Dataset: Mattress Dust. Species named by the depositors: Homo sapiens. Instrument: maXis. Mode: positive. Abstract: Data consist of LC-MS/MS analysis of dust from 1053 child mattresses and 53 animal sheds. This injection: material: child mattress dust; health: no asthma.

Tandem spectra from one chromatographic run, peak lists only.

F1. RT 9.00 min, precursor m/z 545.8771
(133.0872 55);
(144.0757 87);
(188.1028 50);
(333.1924 100);
(377.2181 65)

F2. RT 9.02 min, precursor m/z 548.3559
(133.0852 4);
(548.3526 100)

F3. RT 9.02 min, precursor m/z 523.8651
(133.0858 100);
(144.0763 60);
(166.0899 81);
(177.1114 73);
(221.1423 37);
(233.0630 27);
(283.2624 44);
(289.1585 43);
(333.1846 50);
(334.1898 28);
(375.2056 25);
(377.2177 40);
(414.3031 24);
(421.2383 25);
(427.3032 33);
(453.1964 26);
(481.2545 32)

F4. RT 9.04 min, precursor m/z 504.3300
(133.0837 4);
(144.0789 3);
(166.0867 2);
(177.1109 5);
(333.1866 3);
(463.2502 3);
(481.2598 3);
(501.3207 5);
(501.8248 4);
(502.3174 2);
(504.3264 100)

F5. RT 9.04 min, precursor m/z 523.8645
(133.0867 81);
(144.0787 60);
(199.1331 71);
(251.0782 56);
(283.2610 100)

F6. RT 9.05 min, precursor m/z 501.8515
(133.0861 100);
(134.0933 29);
(144.0776 70);
(166.0865 40);
(177.1115 61);
(233.0666 36);
(289.1602 48);
(333.1897 58);
(377.2159 94);
(421.2424 40);
(443.3011 28);
(479.3049 46);
(499.3640 31)

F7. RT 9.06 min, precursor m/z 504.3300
(133.0858 3);
(166.0878 4);
(177.1121 3);
(221.1369 2);
(333.1928 4);
(481.2610 2);
(501.3209 2);
(501.8238 2);
(504.3266 100)

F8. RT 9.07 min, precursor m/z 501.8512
(133.0861 100);
(144.0758 61);
(166.0863 43);
(177.1118 84);
(375.2032 41);
(377.2133 45);
(481.2611 49);
(499.3672 38)

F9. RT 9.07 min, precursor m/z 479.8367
(133.0860 98);
(144.0769 60);
(166.0864 24);
(177.1133 41);
(221.1374 33);
(289.1643 23);
(290.1633 24);
(333.1908 67);
(375.1976 26);
(377.2147 100);
(378.2243 23);
(419.2228 41);
(421.2446 69);
(457.2957 43);
(463.2484 28);
(471.3221 26)

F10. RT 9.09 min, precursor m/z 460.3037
(144.0775 3);
(177.1137 3);
(334.1929 3);
(377.2157 3);
(457.2916 4);
(457.7899 6);
(460.3011 100)

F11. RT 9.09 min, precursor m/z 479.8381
(133.0838 100);
(144.0739 56);
(166.0919 55);
(177.1140 60);
(221.1401 45);
(333.1819 88);
(377.2106 52)

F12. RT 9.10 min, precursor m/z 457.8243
(133.0855 56);
(144.0750 69);
(166.0882 57);
(177.1110 48);
(189.0430 34);
(196.0878 60);
(221.1404 64);
(233.0688 100);
(277.0949 90);
(333.1898 42);
(339.3252 56);
(377.2112 73);
(421.2404 33);
(435.2784 57);
(435.7802 42)

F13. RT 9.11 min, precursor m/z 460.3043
(133.0844 4);
(177.1118 2);
(277.0989 2);
(333.1913 4);
(377.2148 2);
(419.2241 2);
(437.2458 3);
(457.2922 4);
(457.7958 8);
(458.2975 3);
(460.3011 100)

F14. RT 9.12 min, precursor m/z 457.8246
(133.0854 100);
(144.0749 76);
(166.0892 39);
(183.0727 37);
(221.1386 45);
(227.1034 42);
(233.0700 48);
(277.0922 56);
(289.1619 45);
(333.1835 74);
(435.2811 43);
(435.7806 48);
(437.2363 56)

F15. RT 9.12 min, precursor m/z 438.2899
(233.0666 8);
(251.0846 8);
(435.7816 13);
(438.2879 100)

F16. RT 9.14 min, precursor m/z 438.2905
(233.0702 8);
(277.0944 8);
(435.7784 16);
(436.2789 6);
(438.2875 100)

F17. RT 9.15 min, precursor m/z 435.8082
(189.0430 100);
(218.0941 52);
(233.0692 90);
(277.0943 64);
(365.1552 63);
(413.2604 98);
(421.2440 64)

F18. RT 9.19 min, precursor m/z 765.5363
(765.5347 100)

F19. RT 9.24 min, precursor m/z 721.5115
(177.1116 1);
(721.5064 100)

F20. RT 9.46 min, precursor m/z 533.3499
(333.1933 5);
(530.3448 5);
(530.8176 6);
(533.3467 100)

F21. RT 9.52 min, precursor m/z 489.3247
(133.0868 6);
(144.0769 5);
(166.0891 7);
(486.8142 8);
(489.3221 100)

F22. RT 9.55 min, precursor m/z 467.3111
(467.3077 100)

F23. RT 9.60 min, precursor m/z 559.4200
(449.2910 5);
(559.4183 100)

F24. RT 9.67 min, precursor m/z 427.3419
(427.2337 4);
(427.3381 100)

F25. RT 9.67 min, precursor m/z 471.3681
(471.3644 100);
(471.5245 3)

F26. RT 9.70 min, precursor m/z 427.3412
(339.3244 21);
(340.3304 11);
(427.3369 100)

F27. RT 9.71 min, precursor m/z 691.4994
(650.4183 1);
(691.4952 100)

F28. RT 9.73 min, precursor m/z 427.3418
(339.3249 40);
(340.3295 6);
(427.3387 100)

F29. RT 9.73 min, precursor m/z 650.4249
(133.0830 4);
(188.0997 3);
(311.3011 3);
(377.2177 3);
(647.4688 75);
(648.4727 40);
(650.4213 100)

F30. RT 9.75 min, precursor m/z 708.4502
(133.0894 4);
(144.0764 3);
(311.2932 32);
(312.2952 14);
(525.2853 4);
(708.4473 100)

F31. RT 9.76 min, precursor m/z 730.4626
(133.0846 5);
(166.0879 3);
(177.1129 3);
(311.2941 34);
(312.2977 9);
(313.3043 7);
(349.1767 3);
(525.2722 5);
(664.4181 4);
(664.9189 3);
(727.4459 4);
(730.4565 100)

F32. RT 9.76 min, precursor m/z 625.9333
(133.0864 100);
(144.0779 78);
(166.0922 33);
(177.1115 28);
(188.0991 33);
(283.2650 99);
(284.2639 29);
(377.2191 69)

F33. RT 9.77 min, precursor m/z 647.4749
(133.0834 1);
(647.4711 100)

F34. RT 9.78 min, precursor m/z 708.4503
(133.0884 4);
(195.1274 3);
(311.2929 30);
(312.2983 12);
(642.4037 4);
(642.9056 4);
(664.9290 3);
(708.4438 100)

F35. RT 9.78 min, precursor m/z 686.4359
(133.0855 7);
(311.2922 34);
(312.2976 10);
(313.3045 4);
(493.2579 5);
(683.4381 4);
(686.4319 100)

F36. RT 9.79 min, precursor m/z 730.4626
(311.2941 33);
(312.2968 10);
(664.4061 12);
(664.9208 6);
(686.4277 7);
(686.9313 7);
(727.9473 4);
(730.4578 100)

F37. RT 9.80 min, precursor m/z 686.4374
(133.0874 3);
(177.1094 3);
(311.2942 41);
(312.2945 14);
(437.2321 3);
(481.2559 4);
(538.2866 3);
(620.8906 3);
(683.9258 4);
(686.4307 100)

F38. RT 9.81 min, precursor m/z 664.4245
(133.0833 3);
(311.2936 34);
(312.2966 8);
(313.2986 3);
(481.2609 7);
(661.4149 4);
(664.4166 100)

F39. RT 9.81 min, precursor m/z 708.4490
(311.2920 29);
(312.2971 3);
(349.1898 3);
(393.2046 4);
(642.3980 4);
(642.9091 4);
(664.4287 3);
(708.4434 100)

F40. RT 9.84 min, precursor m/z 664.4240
(133.0849 4);
(311.2952 32);
(312.2979 13);
(598.3896 3);
(620.3944 3);
(661.4189 5);
(661.9031 5);
(662.4169 3);
(664.4200 100)

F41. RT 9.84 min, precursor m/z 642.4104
(133.0860 8);
(311.2934 35);
(312.2987 9);
(313.2973 4);
(481.2676 3);
(581.3071 3);
(639.9009 4);
(642.4063 100)

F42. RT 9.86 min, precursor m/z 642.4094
(177.1131 4);
(311.2947 45);
(312.2998 18);
(393.2098 5);
(481.2630 4);
(639.9078 6);
(642.4075 100)

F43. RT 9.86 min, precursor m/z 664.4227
(133.0874 3);
(177.1136 4);
(311.2935 31);
(312.2969 12);
(661.4027 4);
(661.9050 3);
(664.4194 100)

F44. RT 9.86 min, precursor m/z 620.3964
(311.2940 45);
(312.2968 18);
(584.3885 4);
(617.3934 7);
(617.4545 8);
(620.3936 100)

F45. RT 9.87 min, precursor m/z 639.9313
(133.0838 6);
(311.2938 100);
(312.2964 22);
(313.3003 7);
(537.2830 5);
(598.3768 6)

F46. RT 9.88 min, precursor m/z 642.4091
(133.0880 4);
(311.2940 30);
(312.2956 7);
(642.4039 100)

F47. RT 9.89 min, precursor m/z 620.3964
(311.2925 40);
(312.3000 12);
(437.2281 5);
(617.3984 8);
(617.4678 6);
(618.4052 6);
(620.3912 100)

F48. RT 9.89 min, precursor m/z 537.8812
(133.0859 95);
(166.0879 50);
(177.1121 62);
(188.1055 100);
(221.1444 74);
(282.2811 55);
(333.1866 54);
(377.2239 50);
(399.2780 48)

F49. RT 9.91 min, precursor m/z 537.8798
(144.0778 100);
(144.5759 50);
(282.2757 51)

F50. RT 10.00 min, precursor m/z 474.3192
(471.3647 100);
(472.3694 55);
(474.3141 78)

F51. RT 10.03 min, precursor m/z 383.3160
(214.2547 5);
(383.3133 100)

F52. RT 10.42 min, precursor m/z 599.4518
(597.4291 3);
(599.4495 100)

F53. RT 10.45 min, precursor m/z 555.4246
(555.4241 100)

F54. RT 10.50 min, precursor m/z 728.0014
(133.0865 47);
(144.0762 66);
(166.0850 100);
(188.0985 56);
(221.1396 42);
(333.1926 62)

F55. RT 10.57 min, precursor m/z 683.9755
(133.0859 43);
(144.0748 100);
(177.1109 54);
(188.1034 31);
(221.1397 53);
(333.1960 35);
(377.2147 30);
(421.2449 67)

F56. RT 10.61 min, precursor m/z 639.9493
(133.0866 79);
(144.0764 100);
(166.0892 52);
(168.1072 17);
(177.1107 68);
(178.1126 18);
(188.1028 33);
(232.1247 21);
(333.1935 18);
(375.1935 19);
(421.2370 20);
(427.2929 22);
(507.2693 16);
(513.3767 17);
(543.3824 20);
(613.3539 17)

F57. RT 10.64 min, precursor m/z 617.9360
(133.0851 28);
(144.0778 13);
(166.0912 13);
(177.1105 20);
(221.1385 13);
(333.1887 9);
(421.2458 12);
(465.2581 8);
(471.3262 9);
(615.4457 100)

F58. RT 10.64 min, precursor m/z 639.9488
(133.0861 100);
(144.0741 57);
(166.0885 49);
(177.1106 58);
(188.0994 38);
(421.2527 50)

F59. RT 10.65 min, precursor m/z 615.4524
(124.0789 7);
(133.0860 16);
(144.0763 15);
(166.0893 10);
(177.1129 5);
(210.1183 8);
(221.1367 5);
(331.1781 4);
(375.2029 4);
(377.2102 11);
(569.3120 5);
(613.3384 7);
(615.4446 100)

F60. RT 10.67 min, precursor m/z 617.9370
(133.0871 78);
(144.0769 52);
(166.0893 47);
(177.1117 53);
(188.1021 22);
(210.1158 25);
(221.1347 23);
(333.1912 25);
(375.2026 22);
(377.2199 31);
(391.1991 21);
(419.2230 26);
(421.2352 31);
(615.4446 100)

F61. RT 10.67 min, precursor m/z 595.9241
(133.0855 60);
(144.0760 58);
(166.0909 31);
(177.1115 100);
(188.1048 30);
(199.0996 30);
(221.1350 71);
(377.2143 51)

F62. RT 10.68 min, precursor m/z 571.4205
(569.4098 5);
(571.4171 100)

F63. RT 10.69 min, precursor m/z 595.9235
(102.0683 28);
(133.0858 84);
(144.0773 79);
(166.0889 32);
(177.1107 100);
(210.1169 26);
(221.1360 43);
(377.2112 34);
(421.2403 52);
(569.3210 26)

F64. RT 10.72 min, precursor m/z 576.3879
(133.0856 7);
(144.0782 6);
(166.0922 3);
(177.1123 4);
(331.1669 3);
(333.1887 3);
(499.3641 3);
(570.3271 3);
(576.3862 100)

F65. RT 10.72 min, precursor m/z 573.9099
(124.0804 28);
(133.0853 100);
(144.0758 42);
(177.1123 38);
(188.1016 32);
(221.1344 30);
(232.1283 35);
(289.1573 27);
(333.1901 25);
(377.2153 44);
(421.2417 44);
(485.3364 26);
(529.3754 34);
(569.3142 40);
(571.4169 63)

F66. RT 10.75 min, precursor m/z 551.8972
(133.0853 99);
(144.0785 78);
(177.1113 88);
(188.0996 100);
(333.1911 84)

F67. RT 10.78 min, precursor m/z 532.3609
(133.0849 6);
(156.0983 5);
(177.1130 4);
(481.2523 4);
(525.2921 6);
(530.3743 5);
(532.3573 100)

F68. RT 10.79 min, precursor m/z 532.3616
(128.0699 3);
(133.0864 4);
(144.0754 4);
(156.1002 15);
(166.0858 4);
(177.1105 3);
(333.1839 7);
(421.2404 5);
(481.2620 3);
(525.2949 5);
(530.3815 9);
(532.3575 100)

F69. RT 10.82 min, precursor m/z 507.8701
(133.0844 100);
(144.0751 84);
(166.0920 67);
(177.1119 64);
(333.1867 51);
(437.2453 52)

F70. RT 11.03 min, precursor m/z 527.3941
(171.1398 5);
(199.1689 6);
(283.2617 8);
(284.2600 5);
(469.3864 11);
(527.3898 100)

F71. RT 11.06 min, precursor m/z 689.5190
(687.5007 3);
(689.5185 100)

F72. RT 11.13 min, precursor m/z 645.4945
(643.4735 3);
(645.4926 100)

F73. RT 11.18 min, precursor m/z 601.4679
(599.4589 4);
(601.4645 100)

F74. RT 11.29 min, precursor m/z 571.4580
(569.4530 4);
(571.4542 100)
